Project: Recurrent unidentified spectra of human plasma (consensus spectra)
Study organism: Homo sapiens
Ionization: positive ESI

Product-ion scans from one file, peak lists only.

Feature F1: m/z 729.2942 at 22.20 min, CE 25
**+++ (over 33%)** 184.0722,367.1355,385.1461,453.1724,729.2938
**++ (8 to 33%)** 281.0986,471.1830,539.2094,557.2202,625.2462

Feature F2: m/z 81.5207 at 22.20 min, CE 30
**+++ (over 33%)** 53.0387,54.0339,56.9649,67.0418,79.0544
**++ (8 to 33%)** 55.0543,65.0387,79.0180
**+ (up to 8%)** 66.0464,70.0126

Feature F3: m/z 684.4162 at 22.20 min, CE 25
**+++ (over 33%)** 57.0667,71.0824,85.0982,97.0982,111.1140,125.1296,141.0154,159.0260,297.3131,419.3139

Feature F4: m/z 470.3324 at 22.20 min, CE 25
**+++ (over 33%)** 171.1379
**++ (8 to 33%)** 184.0733,295.2241,298.2739
**+ (up to 8%)** 89.0597,104.1070,109.1011,172.1412,295.2602,470.3329

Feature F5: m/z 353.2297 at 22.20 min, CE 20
**+++ (over 33%)** 353.2297
**+ (up to 8%)** 72.0807

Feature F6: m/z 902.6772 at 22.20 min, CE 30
**+++ (over 33%)** 184.0696,444.4019,532.4549,664.5337,902.6768
**++ (8 to 33%)** 86.0923,300.9975,488.4287,576.4808,620.5068

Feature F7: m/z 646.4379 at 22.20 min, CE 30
**+++ (over 33%)** 171.1377
**++ (8 to 33%)** 89.0597,133.0858,184.0731
**+ (up to 8%)** 86.0963,104.1067,172.1410

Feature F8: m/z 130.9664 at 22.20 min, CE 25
**+++ (over 33%)** 56.9649,60.0445,97.0285,110.0201,113.9638
**++ (8 to 33%)** 71.9294,87.0041,97.0096,111.0203,115.9641

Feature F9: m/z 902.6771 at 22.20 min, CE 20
**+++ (over 33%)** 902.6762
**++ (8 to 33%)** 184.0695
**+ (up to 8%)** 86.0922,104.1028,300.9975,328.9927,472.3017,502.3270,532.4557,595.2533

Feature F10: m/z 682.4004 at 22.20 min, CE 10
**+++ (over 33%)** 295.2977,453.3197,682.3984
**++ (8 to 33%)** 296.3012,417.2986,435.3091,454.3230,471.3303
**+ (up to 8%)** 213.2192,277.2870

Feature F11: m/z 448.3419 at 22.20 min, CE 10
**+++ (over 33%)** 448.3419
**+ (up to 8%)** 388.2532

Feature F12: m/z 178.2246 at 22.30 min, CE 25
**+++ (over 33%)** 114.9715
**++ (8 to 33%)** 55.9344,119.0855,127.9798,132.9587,137.9875,145.9903,155.9747
**+ (up to 8%)** 95.0855,121.1011

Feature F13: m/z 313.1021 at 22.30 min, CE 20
**+++ (over 33%)** 269.1122,313.1021
**++ (8 to 33%)** 227.0224,248.9003,266.9109,270.1156
**+ (up to 8%)** 245.0330,250.0386,268.0491,289.1021

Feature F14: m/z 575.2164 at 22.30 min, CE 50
**+++ (over 33%)** 227.0948,255.1262,281.1055,299.1160
**++ (8 to 33%)** 56.9640,209.0842,237.1155,245.1054,263.0948,304.1216

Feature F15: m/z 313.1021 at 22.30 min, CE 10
**+++ (over 33%)** 313.1021
**++ (8 to 33%)** 248.9003,250.0385
**+ (up to 8%)** 230.8899,266.9110,268.0491,269.1123,271.9163,273.0547,289.1020

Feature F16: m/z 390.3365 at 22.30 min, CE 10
**+++ (over 33%)** 390.3365
**+ (up to 8%)** 326.0989,331.2632,343.1062,344.1099,349.1150,367.1256

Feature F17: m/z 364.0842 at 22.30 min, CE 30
**+++ (over 33%)** 281.0468
**++ (8 to 33%)** 237.0567,279.0675,282.0499,297.0781
**+ (up to 8%)** 95.0846,197.0252,241.0153,255.0674,281.1051

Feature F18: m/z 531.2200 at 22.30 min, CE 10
**+++ (over 33%)** 531.2199
**+ (up to 8%)** 355.1873

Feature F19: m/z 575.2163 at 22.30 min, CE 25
**+++ (over 33%)** 281.1053,299.1159
**++ (8 to 33%)** 263.0946,304.1213,325.0952,343.1057,487.2363,531.2265
**+ (up to 8%)** 95.0845,282.1087

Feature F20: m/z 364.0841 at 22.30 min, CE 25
**+++ (over 33%)** 281.0466,297.0779
**++ (8 to 33%)** 237.0566,279.0673,282.0501,320.0940
**+ (up to 8%)** 241.0151,253.0878,295.0625,298.0811

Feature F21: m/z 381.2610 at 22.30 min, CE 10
**+++ (over 33%)** 381.2611
**+ (up to 8%)** 205.1223,340.3572

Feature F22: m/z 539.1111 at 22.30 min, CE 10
**+++ (over 33%)** 539.1108
**+ (up to 8%)** 327.2892

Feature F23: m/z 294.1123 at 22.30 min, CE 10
**+++ (over 33%)** 294.1124
**+ (up to 8%)** 276.1019

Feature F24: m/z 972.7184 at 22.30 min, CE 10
**+++ (over 33%)** 972.7177

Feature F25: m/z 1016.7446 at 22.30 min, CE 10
**+++ (over 33%)** 1016.7441

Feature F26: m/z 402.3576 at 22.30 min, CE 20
**+++ (over 33%)** 283.2630,402.3581
**++ (8 to 33%)** 184.0733
**+ (up to 8%)** 89.0597,121.0649,133.0860,165.0909,255.1378,284.2666,339.1468

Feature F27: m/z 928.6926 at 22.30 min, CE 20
**+++ (over 33%)** 928.6922
**+ (up to 8%)** 104.1028,184.0695,470.4177,514.4443,558.4709,602.4977,646.5239,690.5492,734.5744

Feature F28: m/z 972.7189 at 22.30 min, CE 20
**+++ (over 33%)** 972.7180
**+ (up to 8%)** 104.1024,184.0691,470.4172,514.4437,558.4699,602.4965,646.5238,690.5505,734.5767

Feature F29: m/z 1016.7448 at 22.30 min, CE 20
**+++ (over 33%)** 1016.7444
**+ (up to 8%)** 104.1022,184.0689,470.4174,514.4437,558.4701,602.4963,646.5228,690.5492,778.6014

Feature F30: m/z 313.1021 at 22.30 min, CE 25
**+++ (over 33%)** 269.1123
**++ (8 to 33%)** 227.0224,245.0331,248.9004,313.1021
**+ (up to 8%)** 57.0691,220.9053,266.9109,270.1157,289.1023

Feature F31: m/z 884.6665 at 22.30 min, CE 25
**+++ (over 33%)** 884.6663
**++ (8 to 33%)** 184.0697,283.0158,470.4181,558.4707,646.5238
**+ (up to 8%)** 514.4445,602.4968,690.5501,734.5766

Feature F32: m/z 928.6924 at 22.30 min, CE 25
**+++ (over 33%)** 928.6921
**++ (8 to 33%)** 470.4174,514.4442,558.4706,602.4971,646.5231,690.5495
**+ (up to 8%)** 184.0694,734.5763,778.6030

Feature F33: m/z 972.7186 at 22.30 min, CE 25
**+++ (over 33%)** 972.7180
**++ (8 to 33%)** 470.4175,514.4440,558.4704,602.4967,646.5229,690.5492,734.5755
**+ (up to 8%)** 559.4734,778.6020

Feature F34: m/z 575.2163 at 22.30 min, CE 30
**+++ (over 33%)** 281.1050
**++ (8 to 33%)** 263.0943,299.1157,304.1210,325.0950,343.1056
**+ (up to 8%)** 81.0683,95.0840,282.1084,322.1317

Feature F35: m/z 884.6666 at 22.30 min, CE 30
**+++ (over 33%)** 283.0158,470.4179,514.4445,558.4708,602.4968,646.5235,884.6668
**++ (8 to 33%)** 184.0697,690.5498,734.5763

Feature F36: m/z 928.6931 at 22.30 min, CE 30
**+++ (over 33%)** 470.4179,514.4443,558.4706,602.4972,646.5234,690.5497,928.6924
**++ (8 to 33%)** 89.0555,734.5764,778.6027

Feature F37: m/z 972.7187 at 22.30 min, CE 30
**+++ (over 33%)** 470.4175,514.4441,558.4704,602.4970,646.5232,690.5496,734.5759,972.7183
**++ (8 to 33%)** 89.0553,778.6023

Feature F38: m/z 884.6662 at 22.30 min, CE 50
**+++ (over 33%)** 70.0610,72.0767,84.0767,86.0924,114.0874
**++ (8 to 33%)** 55.0501,69.0658,89.0557,320.3282,322.3438

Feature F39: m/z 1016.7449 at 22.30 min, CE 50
**+++ (over 33%)** 70.0604,72.0761,84.0761,86.0918,114.0868
**++ (8 to 33%)** 55.0494,69.0652,89.0550,320.3274,322.3431

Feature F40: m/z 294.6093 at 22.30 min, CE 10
**+++ (over 33%)** 104.1070,272.0592,277.2162
**++ (8 to 33%)** 226.9516,239.0913,249.0434,252.9729,270.9836,277.1433,283.1015

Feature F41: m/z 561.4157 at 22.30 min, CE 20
**+++ (over 33%)** 89.0574,133.0838,552.9023,553.4039
**++ (8 to 33%)** 177.1102,323.7651,345.7783,367.7910,435.7356,553.9054

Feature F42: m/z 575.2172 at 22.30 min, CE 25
**+++ (over 33%)** 89.0599,133.0861,281.1062,299.1165,343.1065
**++ (8 to 33%)** 71.0857,304.1222,325.0958,487.2371,531.2285

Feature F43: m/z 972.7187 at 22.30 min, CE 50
**+++ (over 33%)** 70.0606,72.0762,84.0763,86.0919,114.0870
**++ (8 to 33%)** 55.0496,69.0653,89.0552,320.3274,322.3433

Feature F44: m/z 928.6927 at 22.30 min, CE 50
**+++ (over 33%)** 70.0609,72.0765,84.0765,86.0923,114.0872
**++ (8 to 33%)** 55.0498,69.0656,89.0555,320.3279,322.3437

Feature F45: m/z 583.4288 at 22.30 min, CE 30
**+++ (over 33%)** 89.0573,133.0836
**++ (8 to 33%)** 57.0672,69.0674,83.0828,184.0713,297.1218,299.1372,407.3120,457.7484

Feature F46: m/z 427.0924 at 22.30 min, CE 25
**+++ (over 33%)** 296.0708,337.0972
**++ (8 to 33%)** 250.0651,309.1019,338.1002
**+ (up to 8%)** 278.0600,291.0917,297.0735,340.0599,348.2176

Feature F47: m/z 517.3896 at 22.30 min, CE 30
**+++ (over 33%)** 89.0576,401.1399
**++ (8 to 33%)** 133.0840,184.0715,391.7094,400.1318,402.1427,413.1402,429.1352,441.1335

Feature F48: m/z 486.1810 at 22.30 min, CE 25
**+++ (over 33%)** 399.1493,401.1649,417.1598,463.1653
**++ (8 to 33%)** 89.0598,358.1461,400.1514,402.1672,418.1616,440.1756

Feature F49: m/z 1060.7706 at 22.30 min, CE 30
**+++ (over 33%)** 377.1664,470.4172,514.4436,553.1996,558.4701,602.4966,646.5226,690.5492,822.6285,1060.7712

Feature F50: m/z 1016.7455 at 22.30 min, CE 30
**+++ (over 33%)** 470.4175,514.4439,558.4703,602.4966,646.5231,690.5489,734.5762,778.6016,1016.7450
**++ (8 to 33%)** 322.3431

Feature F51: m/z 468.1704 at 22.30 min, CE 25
**+++ (over 33%)** 376.1332,381.1385
**++ (8 to 33%)** 184.0733,358.1226,377.1364,399.1491,445.1544
**+ (up to 8%)** 133.0860,283.1753,383.1541

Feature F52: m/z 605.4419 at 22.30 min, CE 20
**+++ (over 33%)** 89.0572,133.0835,596.9284,597.4298
**++ (8 to 33%)** 177.1099,184.0711,345.7781,367.7910,597.9321,605.4470

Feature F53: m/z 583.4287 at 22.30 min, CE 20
**+++ (over 33%)** 89.0573,133.0837,574.9154,575.4171
**++ (8 to 33%)** 177.1101,345.7780,367.7910,389.8050,575.9172,583.4239

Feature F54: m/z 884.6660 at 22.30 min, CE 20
**+++ (over 33%)** 884.6663
**++ (8 to 33%)** 283.0159
**+ (up to 8%)** 104.1029,184.0699,558.4707,603.5321,625.5157,634.1651,635.1626,646.5224

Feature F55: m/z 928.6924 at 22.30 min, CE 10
**+++ (over 33%)** 928.6920

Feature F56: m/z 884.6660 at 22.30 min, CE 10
**+++ (over 33%)** 884.6671
**+ (up to 8%)** 884.2926,885.1228

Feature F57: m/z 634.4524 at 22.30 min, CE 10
**+++ (over 33%)** 634.4521
**++ (8 to 33%)** 593.1892,617.4262
**+ (up to 8%)** 133.0854,177.1116,593.2771,594.1927

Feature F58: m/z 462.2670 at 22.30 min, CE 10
**+++ (over 33%)** 462.2671
**++ (8 to 33%)** 287.1995
**+ (up to 8%)** 205.1209,319.2408,337.2518,338.2549,367.1382,427.2111,445.2225

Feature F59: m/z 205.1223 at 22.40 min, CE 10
**+++ (over 33%)** 205.1223
**+ (up to 8%)** 60.0444,113.9637,154.9903,163.0754,163.9842,176.9719,182.1063

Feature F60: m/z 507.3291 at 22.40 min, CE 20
**+++ (over 33%)** 507.3288
**+ (up to 8%)** 184.0721,331.2600

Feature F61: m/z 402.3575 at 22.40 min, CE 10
**+++ (over 33%)** 402.3576
**+ (up to 8%)** 283.2626,361.1095

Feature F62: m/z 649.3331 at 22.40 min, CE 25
**+++ (over 33%)** 219.1332
**++ (8 to 33%)** 156.1011,173.1276
**+ (up to 8%)** 84.0799,89.0588,133.0851,220.1369

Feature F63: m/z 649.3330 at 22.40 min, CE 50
**+++ (over 33%)** 84.0796,156.1008
**+ (up to 8%)** 57.0686,69.0687,86.0951,173.1272,219.1329

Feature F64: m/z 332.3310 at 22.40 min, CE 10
**+++ (over 33%)** 332.3310
**+ (up to 8%)** 287.2006

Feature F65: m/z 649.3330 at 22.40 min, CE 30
**+++ (over 33%)** 156.1008,219.1330
**++ (8 to 33%)** 84.0796,173.1274
**+ (up to 8%)** 89.0585,133.0848,184.0723,220.1367

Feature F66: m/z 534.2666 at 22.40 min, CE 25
**+++ (over 33%)** 153.9990,177.9990,223.0205,306.2428
**++ (8 to 33%)** 195.0256,298.0526,307.2462,459.2346
**+ (up to 8%)** 184.0733,338.2147

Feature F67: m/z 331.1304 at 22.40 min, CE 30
**+++ (over 33%)** 175.0153
**++ (8 to 33%)** 57.0696,71.0489,83.0489,101.0595,231.0780,275.0679,331.1307
**+ (up to 8%)** 176.0187,227.0467

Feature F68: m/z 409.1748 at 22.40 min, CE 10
**+++ (over 33%)** 409.1750
**+ (up to 8%)** 409.2562

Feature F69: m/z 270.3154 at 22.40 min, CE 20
**+++ (over 33%)** 270.3155
**+ (up to 8%)** 89.0593,121.0644,133.0854,135.0023,165.0908,207.0325,210.1204,225.0433,253.1951

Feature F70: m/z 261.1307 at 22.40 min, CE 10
**+++ (over 33%)** 261.1308
**+ (up to 8%)** 261.1837,261.2207,261.2568

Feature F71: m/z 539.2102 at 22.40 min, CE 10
**+++ (over 33%)** 539.2104

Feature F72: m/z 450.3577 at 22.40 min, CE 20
**+++ (over 33%)** 450.3576
**++ (8 to 33%)** 184.0731,409.1748
**+ (up to 8%)** 60.0806,85.0282,95.0854,166.0861,253.1332,406.2119,410.1783

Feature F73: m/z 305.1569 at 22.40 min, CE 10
**+++ (over 33%)** 305.1569
**+ (up to 8%)** 304.2355,305.2096,305.2469,305.2826

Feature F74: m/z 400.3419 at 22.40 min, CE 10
**+++ (over 33%)** 400.3421

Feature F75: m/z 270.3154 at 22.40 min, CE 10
**+++ (over 33%)** 270.3154
**+ (up to 8%)** 89.0594,133.0857,135.0025,165.0909,206.9288,224.9393,225.0434,229.0495,248.0592

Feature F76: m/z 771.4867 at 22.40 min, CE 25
**+++ (over 33%)** 771.4865
**++ (8 to 33%)** 184.0734
**+ (up to 8%)** 70.0652,72.0809,86.0964,89.0599,104.1071,110.0713,133.0861,185.0767

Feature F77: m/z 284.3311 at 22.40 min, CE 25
**+++ (over 33%)** 284.3311
**+ (up to 8%)** 89.0590,90.0623,133.0854,241.0972,242.1048,243.1126,256.1205

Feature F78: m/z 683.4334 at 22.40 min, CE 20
**+++ (over 33%)** 683.4337
**++ (8 to 33%)** 297.3142,315.3247
**+ (up to 8%)** 85.0995,97.0995,111.1153,125.1309,141.0167,184.0720,473.3461

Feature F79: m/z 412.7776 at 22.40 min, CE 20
**+++ (over 33%)** 319.1944,337.2050
**++ (8 to 33%)** 320.1979,337.2519,338.2084,360.2210
**+ (up to 8%)** 76.0393,338.2559,341.2365,361.2246

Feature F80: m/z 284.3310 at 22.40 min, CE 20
**+++ (over 33%)** 284.3311
**+ (up to 8%)** 89.0593,90.0627,133.0856,134.0889,239.1491,242.1049,243.1128,256.1205

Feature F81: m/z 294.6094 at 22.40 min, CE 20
**+++ (over 33%)** 104.1071,184.0734,277.2163
**++ (8 to 33%)** 90.9768,165.0549,193.0495,235.1329,239.0913,247.9674,249.0433

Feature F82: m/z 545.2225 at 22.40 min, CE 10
**+++ (over 33%)** 545.2230
**++ (8 to 33%)** 184.0732
**+ (up to 8%)** 104.1068,529.3730

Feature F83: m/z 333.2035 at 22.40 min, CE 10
**+++ (over 33%)** 333.2034
**++ (8 to 33%)** 292.1364
**+ (up to 8%)** 135.0028,197.0808,264.9607,287.2005,293.1399,315.1592,315.1958,315.2680

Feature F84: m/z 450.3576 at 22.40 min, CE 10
**+++ (over 33%)** 450.3575
**+ (up to 8%)** 409.1749

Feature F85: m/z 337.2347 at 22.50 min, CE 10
**+++ (over 33%)** 337.2347
**+ (up to 8%)** 337.2697

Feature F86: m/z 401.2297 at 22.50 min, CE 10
**+++ (over 33%)** 401.2295
**+ (up to 8%)** 383.3319

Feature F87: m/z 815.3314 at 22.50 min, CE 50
**+++ (over 33%)** 195.0628,281.0995
**++ (8 to 33%)** 86.0965,124.9998,184.0733,213.0734,299.1100,367.1363
**+ (up to 8%)** 196.0661,282.1029

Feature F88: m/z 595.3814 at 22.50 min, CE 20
**+++ (over 33%)** 595.3817
**+ (up to 8%)** 73.0635,104.1058,164.9196,184.0723,232.9074,513.1999

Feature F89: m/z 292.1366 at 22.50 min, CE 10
**+++ (over 33%)** 292.1366
**+ (up to 8%)** 257.1898,273.1846,274.0921,275.2006

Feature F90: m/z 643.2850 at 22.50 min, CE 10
**+++ (over 33%)** 643.2846
**+ (up to 8%)** 463.2210

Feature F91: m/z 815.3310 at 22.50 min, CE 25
**+++ (over 33%)** 184.0732,367.1362,453.1730,471.1835,815.3312
**++ (8 to 33%)** 281.0994,385.1468,539.2100,557.2205,625.2467

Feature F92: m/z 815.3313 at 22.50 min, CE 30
**+++ (over 33%)** 184.0732,281.0995,367.1362,385.1468,453.1731
**++ (8 to 33%)** 195.0627,299.1099,471.1837,539.2101,557.2205

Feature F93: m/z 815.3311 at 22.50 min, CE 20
**+++ (over 33%)** 184.0734,815.3312
**++ (8 to 33%)** 185.0768,453.1734,471.1839,539.2100
**+ (up to 8%)** 367.1364,385.1469,557.2207,625.2459

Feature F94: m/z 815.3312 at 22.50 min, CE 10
**+++ (over 33%)** 815.3311
**++ (8 to 33%)** 184.0734
**+ (up to 8%)** 185.0765

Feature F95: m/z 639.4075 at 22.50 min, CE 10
**+++ (over 33%)** 639.4078
**+ (up to 8%)** 287.1998

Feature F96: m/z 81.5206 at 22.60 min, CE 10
**+++ (over 33%)** 54.0338,56.9648,79.0179
**++ (8 to 33%)** 79.0543
**+ (up to 8%)** 53.0385,55.0541,70.0126

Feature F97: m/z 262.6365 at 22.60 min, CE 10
**+++ (over 33%)** 90.9765,198.0436,220.9344,239.0953,239.9566
**++ (8 to 33%)** 199.0640,222.0800,245.1535,245.2263,257.1060

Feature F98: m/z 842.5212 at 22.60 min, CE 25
**+++ (over 33%)** 86.0934,478.3275,502.3274,575.5020,586.2803,796.5156,842.5207
**++ (8 to 33%)** 184.0707,268.0234,562.2803

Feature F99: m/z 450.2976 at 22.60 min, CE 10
**+++ (over 33%)** 450.2977
**+ (up to 8%)** 450.2301

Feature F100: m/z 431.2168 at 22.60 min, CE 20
**+++ (over 33%)** 431.2168
**++ (8 to 33%)** 146.9817
**+ (up to 8%)** 184.0733,285.2424,286.2457,387.1907
